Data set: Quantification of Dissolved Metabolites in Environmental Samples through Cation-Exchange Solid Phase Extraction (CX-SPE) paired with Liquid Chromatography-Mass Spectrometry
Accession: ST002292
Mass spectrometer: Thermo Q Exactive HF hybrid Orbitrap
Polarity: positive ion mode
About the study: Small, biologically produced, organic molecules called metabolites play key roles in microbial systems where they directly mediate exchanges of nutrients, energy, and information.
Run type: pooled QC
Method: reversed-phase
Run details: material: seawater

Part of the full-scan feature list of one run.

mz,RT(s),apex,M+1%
211.873,41,1.2e5,-
133.097,41,1.1e5,-
595.838,41,5.7e5,-
451.894,41,5.0e5,-
140.034,41,4.6e5,-
408.893,41,4.6e5,-
762.765,41,4.5e5,-
861.721,41,4.4e5,-
309.934,41,4.3e5,-
847.743,41,4.2e5,-
536.872,41,4.0e5,-
334.876,41,3.8e5,-
368.912,41,3.6e5,-
419.853,41,3.5e5,-
338.922,41,3.4e5,-
379.830,41,3.1e5,-
538.868,41,3.0e5,-
252.046,41,2.9e5,-
693.762,41,2.8e5,-
493.870,41,2.8e5,-
464.808,41,2.6e5,-
381.932,41,2.5e5,-
109.971,41,2.4e5,-
745.299,41,2.4e5,-
778.740,41,2.3e5,-
154.050,41,2.0e5,-
140.038,41,1.9e5,-
250.051,41,1.4e5,-
224.892,41,1.4e5,-
155.044,41,1.2e5,-
534.859,42,6.3e5,-
202.069,42,6.2e5,-
564.803,42,6.1e5,-
397.909,42,6.0e5,-
227.114,42,5.9e5,-
611.815,42,5.9e5,-
380.872,42,5.7e5,-
394.848,42,5.5e5,-
376.142,42,5.4e5,-
233.971,42,5.1e5,-
309.870,42,5.0e5,-
295.894,42,5.0e5,-
734.758,42,4.8e5,-
363.897,42,4.6e5,-
271.905,42,4.6e5,-
312.932,42,4.2e5,-
448.874,42,4.2e5,-
93.074,42,4.2e5,-
781.770,42,4.1e5,-
394.912,42,4.1e5,-
696.792,42,4.0e5,-
465.849,42,4.0e5,-
180.087,42,3.8e5,-
278.919,42,3.8e5,-
346.926,42,3.6e5,-
621.850,42,3.5e5,-
704.814,42,3.5e5,-
680.815,42,3.4e5,-
139.915,42,3.4e5,-
533.851,42,3.4e5,-
164.092,42,3.4e5,-
753.286,42,3.2e5,-
318.949,42,3.2e5,-
423.899,42,3.1e5,-
504.831,42,3.1e5,-
203.053,42,3.0e5,-
125.939,42,2.8e5,-
550.826,42,2.7e5,-
564.867,42,2.7e5,-
374.893,42,2.7e5,-
789.792,42,2.7e5,-
479.889,42,2.6e5,-
457.834,42,2.5e5,-
466.806,42,2.5e5,-
188.035,42,2.3e5,-
194.949,42,2.2e5,-
210.917,42,2.2e5,-
516.881,42,2.1e5,-
593.855,42,2.1e5,-
431.904,42,2.1e5,-
372.856,42,2.0e5,-
158.167,42,1.8e5,-
627.789,42,1.8e5,-
261.948,42,1.7e5,-
191.040,42,1.6e5,-
552.846,42,1.5e5,-
535.061,42,1.2e5,-
501.877,42,1.2e5,-
365.106,42,6.0e5,-
244.079,42,5.3e5,-
252.144,42,5.0e5,-
146.081,42,4.9e5,-
198.124,42,4.8e5,-
204.087,42,4.4e5,-
249.898,42,3.7e5,-
717.056,42,3.6e5,-
141.066,42,3.4e5,-
113.035,42,3.0e5,-
802.034,42,3.0e5,-
202.107,42,3.0e5,-
133.061,42,2.9e5,-
206.102,42,2.7e5,-
224.113,42,2.4e5,-
416.899,42,2.4e5,-
149.027,42,2.4e5,-
168.066,42,2.3e5,-
589.809,42,2.2e5,-
144.066,42,2.2e5,-
866.747,42,2.1e5,-
339.038,42,2.0e5,-
103.051,42,2.0e5,-
706.827,42,2.0e5,-
191.054,42,2.0e5,-
542.811,42,2.0e5,-
144.064,42,1.9e5,-
461.120,42,1.9e5,-
217.082,42,1.9e5,-
508.877,42,1.9e5,-
222.097,42,1.8e5,-
277.002,42,1.8e5,-
887.012,42,1.6e5,-
380.878,42,1.5e5,-
210.017,42,1.5e5,-
563.075,42,1.4e5,-
712.767,42,1.4e5,-
192.024,42,1.2e5,-
614.849,42,1.2e5,-
171.186,42,5.4e5,-
129.066,42,5.3e5,-
111.056,42,5.0e5,-
161.092,42,4.7e5,-
266.124,42,3.3e5,-
198.085,42,2.5e5,-
176.092,42,2.4e5,-
119.045,42,2.4e5,-
360.969,42,2.1e5,-
120.102,42,2.1e5,-
151.062,42,2.1e5,-
268.980,42,1.7e5,-
203.103,42,1.4e5,-
95.024,42,1.4e5,-
208.118,42,1.3e5,-
117.066,43,6.0e5,-
275.991,43,2.9e5,-
142.939,43,2.8e5,-
164.079,43,2.6e5,-
90.092,43,2.4e5,-
164.128,43,2.3e5,-
99.056,43,2.1e5,-
233.112,43,1.5e5,-
126.104,43,1.4e5,-
610.832,43,1.1e5,-
133.074,43,1.1e5,-
127.087,43,9.7e4,-
230.085,43,3.5e5,-
136.047,43,3.2e5,-
166.107,43,3.1e5,-
440.877,43,2.6e5,-
117.103,43,1.8e5,-
525.855,43,1.3e5,-
375.038,43,9.3e4,-
212.074,43,5.4e5,-
147.118,43,3.5e5,-
355.900,43,3.5e5,-
270.922,43,3.2e5,-
371.187,43,2.7e5,-
360.150,43,2.7e5,-
276.975,43,1.9e5,-
163.110,43,1.8e5,-
126.022,43,1.6e5,-
99.092,43,1.0e5,-
367.060,43,9.8e4,-
139.112,43,9.8e4,-
199.960,43,9.5e4,-
136.022,44,6.2e5,-
95.019,44,5.2e5,-
144.079,44,3.0e5,-
222.487,44,2.7e5,-
122.071,44,1.9e5,-
142.098,44,1.8e5,-
291.130,44,1.8e5,-
159.055,44,1.2e5,-
180.077,44,1.1e5,-
337.153,44,1.1e5,-
157.122,44,1.0e5,-
170.042,44,9.7e4,-
181.069,44,8.8e4,-
141.113,44,8.7e4,-
221.154,44,8.3e4,-
313.026,44,7.9e4,-
269.062,44,5.0e5,-
119.069,44,4.7e5,-
97.076,44,4.3e5,-
149.023,44,3.2e5,-
216.020,44,2.7e5,-
235.165,44,2.1e5,-
274.090,44,1.6e5,-
218.150,44,1.5e5,-
232.027,44,1.4e5,-
225.196,44,1.1e5,-
163.039,44,9.1e4,-
130.065,44,7.6e4,-
274.122,44,5.4e5,-
91.055,44,2.9e5,-
122.060,44,2.6e5,-
184.170,44,2.4e5,-
447.159,44,2.0e5,-
134.033,44,2.0e5,-
291.044,44,1.9e5,-
228.091,44,1.5e5,-
172.153,44,1.3e5,-
95.086,44,1.0e5,-
127.076,44,9.6e4,-
149.035,44,8.6e4,-
94.006,44,6.8e4,-
317.056,45,5.7e5,-
254.073,45,3.2e5,-
227.954,45,2.6e5,-
134.118,45,1.5e5,-
259.005,45,1.4e5,-
223.094,45,1.4e5,-
181.645,45,1.2e5,-
133.065,45,7.5e4,-
345.078,45,3.8e5,-
114.067,45,2.8e5,-
129.102,45,2.7e5,-
252.971,45,2.7e5,-
160.023,45,2.6e5,-
98.985,45,1.9e5,-
125.130,45,1.7e5,-
447.347,45,1.5e5,-
144.138,45,1.5e5,-
103.062,45,1.3e5,-
222.999,45,1.3e5,-
134.045,45,1.2e5,-
136.076,45,1.1e5,-
129.091,45,1.0e5,-
191.983,45,9.0e4,-
241.002,45,7.9e4,-
425.177,45,3.8e5,-
124.087,45,3.8e5,-
114.092,45,3.6e5,-
361.016,45,3.0e5,-
193.004,45,2.6e5,-
97.005,45,2.3e5,-
234.097,45,2.2e5,-
298.090,45,1.4e5,-
223.988,45,1.3e5,-
97.029,45,1.3e5,-
516.011,45,1.2e5,-
135.066,45,1.2e5,-
259.966,45,1.1e5,-
209.201,45,8.5e4,-
498.000,45,6.6e4,-
96.053,45,3.6e5,-
173.043,45,2.8e5,-
283.148,45,2.7e5,-
613.159,45,1.9e5,-
204.033,45,1.5e5,-
306.075,45,1.5e5,-
215.016,45,8.3e4,-
187.996,45,8.3e4,-
235.169,45,6.9e4,-
222.134,45,6.9e4,-
312.117,46,4.7e5,-
266.124,46,4.6e5,-
321.078,46,3.1e5,-
100.937,46,2.8e5,-
165.988,46,2.2e5,-
177.017,46,1.6e5,-
170.096,46,1.6e5,-
90.038,46,1.1e5,-
115.948,46,1.1e5,-
138.137,46,9.9e4,-
125.096,46,9.7e4,-
136.018,46,8.6e4,-
188.092,46,4.5e5,-
110.060,46,3.0e5,-
308.091,46,2.8e5,-
137.971,46,2.8e5,-
177.033,46,2.2e5,-
249.937,46,2.0e5,-
174.015,46,1.6e5,-
180.380,46,1.6e5,-
163.001,46,1.5e5,-
144.037,46,1.2e5,-
175.108,46,1.1e5,-
165.009,46,9.7e4,-
187.006,46,9.3e4,-
146.998,46,9.1e4,-
189.087,46,8.9e4,-
256.941,46,8.5e4,-
122.097,46,7.7e4,-
165.985,46,7.3e4,-
214.906,46,7.3e4,-
104.968,46,6.7e4,-
174.993,46,5.4e5,-
139.143,46,3.9e5,-
125.003,46,2.9e5,-
161.006,46,2.8e5,-
131.082,46,2.5e5,-
211.105,46,2.1e5,-
320.074,46,2.0e5,-
162.045,46,1.9e5,-
181.646,46,1.6e5,-
199.997,46,1.6e5,-
147.034,46,1.6e5,-
147.115,46,1.4e5,-
190.107,46,1.4e5,-
174.985,46,1.4e5,-
164.030,46,1.3e5,-
247.014,46,1.2e5,-
115.051,46,1.1e5,-
168.565,46,1.1e5,-
164.067,46,9.5e4,-
279.029,46,7.3e4,-
268.146,47,6.3e5,-
199.975,47,6.1e5,-
149.038,47,4.9e5,-
202.014,47,4.2e5,-
111.039,47,3.4e5,-
113.071,47,3.1e5,-
149.953,47,2.8e5,-
247.943,47,2.6e5,-
111.021,47,2.2e5,-
201.009,47,1.8e5,-
136.062,47,1.7e5,-
225.996,47,1.5e5,-
208.955,47,1.5e5,-
139.988,47,1.5e5,-
221.017,47,1.5e5,-
233.967,47,1.4e5,-
167.963,47,1.4e5,-
201.976,47,1.4e5,-
188.050,47,1.3e5,-
577.967,47,1.1e5,-
104.009,47,1.0e5,-
272.997,47,1.0e5,-
155.154,47,1.0e5,-
217.118,47,9.7e4,-
153.949,47,9.4e4,-
184.969,47,9.3e4,-
192.123,47,8.9e4,-
209.965,47,7.4e4,-
193.029,47,6.3e5,-
315.095,47,5.7e5,-
200.076,47,5.3e5,-
97.008,47,5.1e5,-
172.956,47,4.5e5,-
172.019,47,3.8e5,-
106.992,47,3.7e5,-
266.075,47,3.4e5,-
174.034,47,3.0e5,-
279.493,47,2.4e5,-
165.034,47,2.2e5,-
144.024,47,1.9e5,-
94.046,47,1.8e5,-
110.522,47,1.7e5,-
356.059,47,1.7e5,-
194.966,47,1.7e5,-
239.951,47,1.6e5,-
210.019,47,1.4e5,-
172.097,47,1.4e5,-
162.034,47,1.3e5,-
173.014,47,1.3e5,-
265.909,47,1.2e5,-
176.959,47,1.2e5,-
138.034,47,1.1e5,-
193.989,47,1.1e5,-
549.972,47,1.1e5,-
149.014,47,1.0e5,-
156.984,47,1.0e5,-
219.029,47,1.0e5,-
174.112,47,9.5e4,-
205.029,47,9.3e4,-
147.023,47,9.3e4,-
169.960,47,9.0e4,-
163.003,47,8.9e4,-
119.040,47,8.5e4,-
190.029,47,7.6e4,-
161.050,47,3.2e5,-
133.032,47,2.6e5,-
152.071,47,2.3e5,-
222.961,47,1.8e5,-
109.040,47,1.6e5,-
384.159,47,1.2e5,-
156.024,47,1.2e5,-
139.030,47,1.1e5,-
307.077,47,1.1e5,-
195.027,47,1.0e5,-
112.018,47,1.0e5,-
134.039,47,9.6e4,-
172.977,47,8.8e4,-
369.152,48,4.7e5,-
202.029,48,3.0e5,-
340.155,48,2.5e5,-
147.031,48,2.2e5,-
168.016,48,2.0e5,-
266.133,48,1.7e5,-
112.062,48,6.0e5,-
